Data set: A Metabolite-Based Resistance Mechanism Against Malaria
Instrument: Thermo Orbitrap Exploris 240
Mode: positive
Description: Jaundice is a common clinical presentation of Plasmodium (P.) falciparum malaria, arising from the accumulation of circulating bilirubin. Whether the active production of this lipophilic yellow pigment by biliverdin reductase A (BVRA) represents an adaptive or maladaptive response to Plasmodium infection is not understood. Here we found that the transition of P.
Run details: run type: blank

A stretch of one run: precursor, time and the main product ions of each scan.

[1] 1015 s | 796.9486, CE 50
mz|INTENSITY
84.0805|40
110.0715|100
120.0817|40
248.1041|28
570.1459|28

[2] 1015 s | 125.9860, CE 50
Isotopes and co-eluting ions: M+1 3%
mz|INTENSITY
44.9384|61
67.0137|56
84.9596|100

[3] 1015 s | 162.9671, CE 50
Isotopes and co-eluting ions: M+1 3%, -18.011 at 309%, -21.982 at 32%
mz|INTENSITY
59.0839|93
94.5105|87
126.8978|100
134.0172|75
134.6524|99

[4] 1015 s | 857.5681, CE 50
mz|INTENSITY
645.5586|100

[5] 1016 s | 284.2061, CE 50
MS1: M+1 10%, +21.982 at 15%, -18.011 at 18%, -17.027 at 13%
mz|INTENSITY
72.8002|91
83.4131|100
90.5687|85
117.7078|88
151.6613|98
167.6841|98
171.3005|88
183.4884|89

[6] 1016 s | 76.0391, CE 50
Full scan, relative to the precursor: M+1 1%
mz|INTENSITY
43.2883|29
52.2904|31
61.6758|30
69.3677|29
71.4964|30
76.0393|100

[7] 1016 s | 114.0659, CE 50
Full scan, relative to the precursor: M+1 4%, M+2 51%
mz|INTENSITY
44.0494|100
84.9821|12
114.0663|87

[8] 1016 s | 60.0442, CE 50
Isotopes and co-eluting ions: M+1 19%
mz|INTENSITY
42.0339|2
43.0178|38
60.0443|100

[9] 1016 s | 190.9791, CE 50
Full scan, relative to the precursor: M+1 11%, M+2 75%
mz|INTENSITY
46.7066|66
49.9317|75
91.5893|68
105.9633|100
169.4539|79

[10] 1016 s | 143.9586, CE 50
mz|INTENSITY
43.7289|55
66.5973|53
72.0808|100
88.3889|59
90.1781|52
94.7854|49

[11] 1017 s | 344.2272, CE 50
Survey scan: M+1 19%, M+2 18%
mz|INTENSITY
79.3512|100
84.2037|84
164.9404|86

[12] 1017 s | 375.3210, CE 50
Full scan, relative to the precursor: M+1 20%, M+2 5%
mz|INTENSITY
66.1551|78
68.2752|100
98.0650|63
121.6170|86
156.3916|79
177.1641|75
238.5754|79
245.3092|67

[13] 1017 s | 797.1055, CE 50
mz|INTENSITY
84.0808|94
86.0967|40
110.0713|100
279.8206|36

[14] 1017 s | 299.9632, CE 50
mz|INTENSITY
83.8976|84
97.0988|90
222.8604|100

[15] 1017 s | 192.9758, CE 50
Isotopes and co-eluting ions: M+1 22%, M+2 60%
mz|INTENSITY
43.7097|83
44.0044|72
44.2909|80
47.6624|100
115.3603|79

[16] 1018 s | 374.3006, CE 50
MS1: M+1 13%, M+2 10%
mz|INTENSITY
53.3575|79
65.4756|78
94.1495|86
121.6166|73
143.2720|100
272.1814|78

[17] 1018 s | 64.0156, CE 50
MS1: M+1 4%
mz|INTENSITY
43.0474|95
59.1467|100

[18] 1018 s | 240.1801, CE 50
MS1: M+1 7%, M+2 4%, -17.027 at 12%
mz|INTENSITY
55.4394|96
58.4153|81
58.6891|81
63.9457|87
65.4120|82
89.3796|85
95.1586|92
126.7912|100
137.4258|91
167.4375|81

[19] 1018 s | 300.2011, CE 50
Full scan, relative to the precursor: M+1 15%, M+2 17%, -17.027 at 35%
mz|INTENSITY
56.4348|100
61.3052|83
73.2038|91
90.2345|83
109.9578|93
149.8565|78
228.4239|100
287.9785|78

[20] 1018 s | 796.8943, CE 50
mz|INTENSITY
477.0128|68
490.3754|77
530.5804|80
566.0866|77
602.7908|77
609.7443|81
703.1752|100
727.2225|82
764.9677|85
790.5128|77

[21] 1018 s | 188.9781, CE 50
mz|INTENSITY
77.3791|84
94.0936|90
94.2254|93
94.2330|92
97.6233|100
129.1275|85
173.3998|99

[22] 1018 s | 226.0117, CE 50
mz|INTENSITY
51.6405|82
53.3111|79
124.7411|100
129.0483|74
135.7626|76
178.2078|79
205.3291|80
216.2415|71

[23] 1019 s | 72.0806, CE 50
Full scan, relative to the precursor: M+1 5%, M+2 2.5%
mz|INTENSITY
55.0543|37
72.0807|100

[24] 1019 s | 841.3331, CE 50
mz|INTENSITY
412.9798|89
488.9487|96
557.8239|94
838.0841|100

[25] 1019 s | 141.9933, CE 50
mz|INTENSITY
56.9223|46
59.9405|63
118.9675|100

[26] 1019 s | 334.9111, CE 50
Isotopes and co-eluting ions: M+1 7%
mz|INTENSITY
55.6914|87
69.1889|100

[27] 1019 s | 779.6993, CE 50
mz|INTENSITY
491.6574|100

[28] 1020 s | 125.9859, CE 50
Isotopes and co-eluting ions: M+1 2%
mz|INTENSITY
48.3587|72
62.6411|78
77.1411|76
84.9596|93
98.5205|82
108.0451|100

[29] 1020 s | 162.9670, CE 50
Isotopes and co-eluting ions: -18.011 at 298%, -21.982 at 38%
mz|INTENSITY
40.7969|92
59.8171|100
71.8395|96
77.2971|95
118.6065|95

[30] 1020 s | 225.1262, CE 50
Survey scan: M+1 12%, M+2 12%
mz|INTENSITY
58.0652|100
102.9317|50
125.1679|48
134.0714|42
168.0693|61
225.1287|58

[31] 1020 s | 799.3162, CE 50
mz|INTENSITY
110.0717|100
305.9173|80
362.8643|76
407.7538|77
698.1492|99

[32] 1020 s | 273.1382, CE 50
mz|INTENSITY
116.1213|68
167.0720|67
180.0806|100
273.1385|66

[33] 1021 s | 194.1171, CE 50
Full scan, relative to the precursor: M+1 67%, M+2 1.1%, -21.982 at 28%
mz|INTENSITY
58.0651|39
91.9104|8
107.0493|18
135.0437|100
194.1171|66

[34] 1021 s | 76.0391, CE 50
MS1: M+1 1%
mz|INTENSITY
58.6716|39
59.0676|37
76.0394|100

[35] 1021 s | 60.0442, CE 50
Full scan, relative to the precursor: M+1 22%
mz|INTENSITY
42.0337|3
43.0177|36
54.9185|1
60.0443|100

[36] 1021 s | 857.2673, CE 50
mz|INTENSITY
412.0472|100

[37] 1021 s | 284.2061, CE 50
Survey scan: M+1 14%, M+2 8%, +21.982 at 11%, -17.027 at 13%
mz|INTENSITY
57.6902|100
57.7722|97
120.9194|90

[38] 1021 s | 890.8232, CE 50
mz|INTENSITY
420.1648|95
494.1671|91
773.0365|100

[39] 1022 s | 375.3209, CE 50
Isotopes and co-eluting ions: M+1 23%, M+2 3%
mz|INTENSITY
50.5214|100
62.0242|87
82.0892|96
94.5544|82
102.4291|100
168.3643|89
170.7755|95
367.3969|90

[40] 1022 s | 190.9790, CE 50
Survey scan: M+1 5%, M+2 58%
mz|INTENSITY
53.3702|79
58.7696|70
61.4166|80
80.1046|93
98.0201|90
107.6751|79
162.9822|92
171.4221|100

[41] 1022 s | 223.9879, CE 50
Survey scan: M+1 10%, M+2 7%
mz|INTENSITY
61.4326|82
69.7989|78
107.1809|86
139.4703|100

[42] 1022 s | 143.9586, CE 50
mz|INTENSITY
51.6780|39
68.8628|45
72.0809|100
95.0431|41
116.9589|41

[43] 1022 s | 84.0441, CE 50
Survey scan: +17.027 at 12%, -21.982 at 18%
mz|INTENSITY
42.0338|56
43.9158|23
84.0444|100

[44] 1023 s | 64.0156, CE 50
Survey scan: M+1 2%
mz|INTENSITY
44.8715|98
48.3173|100

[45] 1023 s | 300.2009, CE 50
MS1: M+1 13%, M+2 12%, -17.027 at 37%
mz|INTENSITY
70.0719|100
106.9237|92
110.9659|90
179.9304|98

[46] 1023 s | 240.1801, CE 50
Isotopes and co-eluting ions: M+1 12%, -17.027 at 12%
mz|INTENSITY
56.6690|83
76.6557|90
87.5509|86
95.0801|100
126.7647|90
152.3556|90
153.0737|91

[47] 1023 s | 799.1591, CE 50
mz|INTENSITY
127.5342|93
209.4803|75
301.9186|84
304.4613|100
645.2712|90

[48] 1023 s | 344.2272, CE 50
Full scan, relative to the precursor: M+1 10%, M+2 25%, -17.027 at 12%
mz|INTENSITY
56.1471|100
115.8487|94
123.5490|93
228.4323|92

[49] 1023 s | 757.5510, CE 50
mz|INTENSITY
120.5579|100
347.3376|92
573.4960|95

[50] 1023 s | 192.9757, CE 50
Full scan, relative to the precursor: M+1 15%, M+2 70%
mz|INTENSITY
51.8878|96
57.2111|94
58.2415|88
63.2308|100

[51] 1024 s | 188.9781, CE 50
mz|INTENSITY
56.0678|100
68.8221|89
175.9294|92

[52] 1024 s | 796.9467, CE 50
mz|INTENSITY
84.0806|45
86.0963|55
110.0713|100
120.0812|27
426.1844|30

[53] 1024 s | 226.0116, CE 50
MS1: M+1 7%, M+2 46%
mz|INTENSITY
69.2858|100
75.8657|90
162.7275|99

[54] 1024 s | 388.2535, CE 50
mz|INTENSITY
55.3333|100
59.8379|87
85.1833|96
135.5521|88
361.5553|96

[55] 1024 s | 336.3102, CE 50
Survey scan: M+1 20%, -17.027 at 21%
mz|INTENSITY
53.6567|100
56.3473|96
59.0719|84
82.6541|85
94.4913|100
97.2310|80
107.5136|93
150.9903|81

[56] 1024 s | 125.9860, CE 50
mz|INTENSITY
56.9283|79
108.0445|100

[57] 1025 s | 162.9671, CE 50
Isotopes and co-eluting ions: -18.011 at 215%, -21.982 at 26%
mz|INTENSITY
43.7369|84
61.3797|96
63.5347|100
66.4562|80
77.5602|82
84.5212|90

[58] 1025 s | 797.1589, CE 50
mz|INTENSITY
84.0806|70
93.9056|41
110.0710|100
129.1021|48
147.9440|40
317.9051|45
405.1546|48

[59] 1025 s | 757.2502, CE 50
mz|INTENSITY
95.9796|62
120.0807|100
548.5237|69
656.5574|70

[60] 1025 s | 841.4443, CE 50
mz|INTENSITY
93.0446|22
110.0713|100
129.1022|27
831.9586|18

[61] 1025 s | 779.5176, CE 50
mz|INTENSITY
489.2726|87
576.3560|100
629.3298|92

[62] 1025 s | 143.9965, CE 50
mz|INTENSITY
72.0808|100
74.9157|67
89.0709|63
112.9246|63

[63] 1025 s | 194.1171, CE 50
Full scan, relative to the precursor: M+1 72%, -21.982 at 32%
mz|INTENSITY
58.0649|40
107.0493|16
135.0439|100
194.1170|66

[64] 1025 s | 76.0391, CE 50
mz|INTENSITY
44.7701|42
55.4755|35
76.0395|100

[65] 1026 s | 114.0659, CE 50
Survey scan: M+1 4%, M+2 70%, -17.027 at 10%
mz|INTENSITY
44.0494|93
72.0806|22
114.0658|100

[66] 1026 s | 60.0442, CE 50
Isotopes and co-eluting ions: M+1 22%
mz|INTENSITY
41.0330|1
42.0338|2
43.0178|35
60.0443|100

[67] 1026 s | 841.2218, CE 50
mz|INTENSITY
402.3635|79
549.3922|83
692.3424|100

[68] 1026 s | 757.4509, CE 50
mz|INTENSITY
110.0445|55
110.0717|100
257.9937|58
320.3358|61
410.8128|66

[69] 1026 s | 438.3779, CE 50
mz|INTENSITY
53.1295|80
72.1891|88
72.7604|89
91.5912|87
130.4460|91
135.1586|100

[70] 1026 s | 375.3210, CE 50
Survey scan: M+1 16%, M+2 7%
mz|INTENSITY
82.0148|86
94.4121|100
148.9214|82
186.5088|95
314.3643|97

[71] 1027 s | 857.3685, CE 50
mz|INTENSITY
407.1064|95
423.2077|92
497.6489|86
521.5269|93
571.3779|100
573.0045|98
622.3694|95
700.0748|96
701.1924|88
742.0184|97

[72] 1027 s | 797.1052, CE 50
mz|INTENSITY
84.0805|89
86.0960|44
110.0714|100
129.1020|58

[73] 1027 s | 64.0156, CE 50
mz|INTENSITY
40.0015|82
54.0988|100

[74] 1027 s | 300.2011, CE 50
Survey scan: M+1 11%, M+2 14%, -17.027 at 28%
mz|INTENSITY
63.7583|95
70.6001|94
294.3748|100

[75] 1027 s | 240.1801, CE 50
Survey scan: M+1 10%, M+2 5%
mz|INTENSITY
78.4632|82
119.6295|93
129.0461|91
132.8607|100

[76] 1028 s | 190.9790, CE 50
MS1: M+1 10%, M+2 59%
mz|INTENSITY
44.4253|76
47.8963|89
61.1170|82
68.5406|89
82.0416|81
88.2902|81
104.2110|76
133.2241|83
172.0448|85
176.3060|100

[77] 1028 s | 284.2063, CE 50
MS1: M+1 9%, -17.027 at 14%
mz|INTENSITY
85.5106|91
100.4574|98
167.6436|83
217.8616|80
218.5450|100
229.0628|80
268.0565|89

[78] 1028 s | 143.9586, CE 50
mz|INTENSITY
41.3226|36
46.2796|40
50.6761|37
63.5934|38
72.0811|100
89.7253|36

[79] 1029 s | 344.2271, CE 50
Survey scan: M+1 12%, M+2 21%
mz|INTENSITY
52.7829|90
79.5591|88
89.0601|96
228.4389|100

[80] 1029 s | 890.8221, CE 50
mz|INTENSITY
427.0120|98
451.4812|100
559.7883|87
584.1436|86
642.2582|93
669.3570|87
704.3763|94
728.3002|83
824.4072|93
850.1863|100

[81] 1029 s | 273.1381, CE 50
mz|INTENSITY
53.4052|64
83.7713|70
85.2774|59
94.5015|56
119.6823|66
180.0800|100
223.1508|73

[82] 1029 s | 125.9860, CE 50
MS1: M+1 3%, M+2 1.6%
mz|INTENSITY
84.9592|68
108.0445|100
118.8739|63

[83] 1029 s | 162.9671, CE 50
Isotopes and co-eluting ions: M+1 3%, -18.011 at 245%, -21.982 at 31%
mz|INTENSITY
49.6379|80
54.5610|97
54.9173|79
55.9754|83
66.9512|89
76.6475|83
77.4808|93
105.8344|100

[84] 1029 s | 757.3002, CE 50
mz|INTENSITY
104.6496|77
263.5765|100
324.2840|82
385.2871|76

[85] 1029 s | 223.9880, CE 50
mz|INTENSITY
58.4641|100
100.4832|95
106.8509|80

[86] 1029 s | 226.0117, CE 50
mz|INTENSITY
60.6484|80
132.4867|100

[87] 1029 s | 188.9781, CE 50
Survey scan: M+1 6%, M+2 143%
mz|INTENSITY
60.9669|74
63.1116|66
64.1442|69
86.6214|67
91.8542|70
121.6032|100
130.7722|70
132.2511|68

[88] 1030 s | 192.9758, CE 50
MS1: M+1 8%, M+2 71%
mz|INTENSITY
47.4445|90
47.8867|91
71.9056|100
84.9336|88
101.6217|92
112.3569|94

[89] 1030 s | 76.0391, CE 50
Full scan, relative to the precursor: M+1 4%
mz|INTENSITY
48.3554|30
76.0395|100

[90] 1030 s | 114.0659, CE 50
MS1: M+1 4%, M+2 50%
mz|INTENSITY
44.0494|100
58.0647|17
89.8895|13
114.0664|92

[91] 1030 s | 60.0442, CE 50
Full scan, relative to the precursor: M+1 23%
mz|INTENSITY
42.0338|2
43.0178|36
51.0480|1
60.0443|100

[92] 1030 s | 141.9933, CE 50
mz|INTENSITY
44.9869|61
47.0353|54
50.9893|58
59.9403|77
100.9672|66
118.9673|100

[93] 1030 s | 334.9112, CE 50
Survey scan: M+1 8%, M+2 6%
mz|INTENSITY
63.9584|100
84.9229|89
116.0271|97
132.9771|89
153.0388|97

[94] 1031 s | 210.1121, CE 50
mz|INTENSITY
47.0870|81
64.0880|76
91.5686|100
92.3686|97
103.3226|77

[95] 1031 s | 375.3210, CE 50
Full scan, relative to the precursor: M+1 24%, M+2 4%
mz|INTENSITY
76.8299|72
94.2524|100
157.4368|89
186.1698|81
236.2332|89

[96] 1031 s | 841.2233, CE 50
mz|INTENSITY
426.0243|94
658.8182|100

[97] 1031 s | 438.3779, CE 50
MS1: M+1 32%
mz|INTENSITY
56.5703|75
94.2278|83
125.2584|100
154.7842|88
212.1039|82
213.8270|81
421.9172|85

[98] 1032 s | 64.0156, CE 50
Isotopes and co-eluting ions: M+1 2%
mz|INTENSITY
40.0657|84
40.9635|85
48.3246|87
48.8942|83
57.4076|100

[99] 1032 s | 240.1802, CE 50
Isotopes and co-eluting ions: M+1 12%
mz|INTENSITY
52.8673|71
77.9885|78
93.5443|74
114.2952|100
167.0371|77
176.5640|74

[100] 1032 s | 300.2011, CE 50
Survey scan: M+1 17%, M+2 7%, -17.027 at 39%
mz|INTENSITY
52.4978|87
64.1422|100
95.2103|97
96.7884|90
102.5055|98
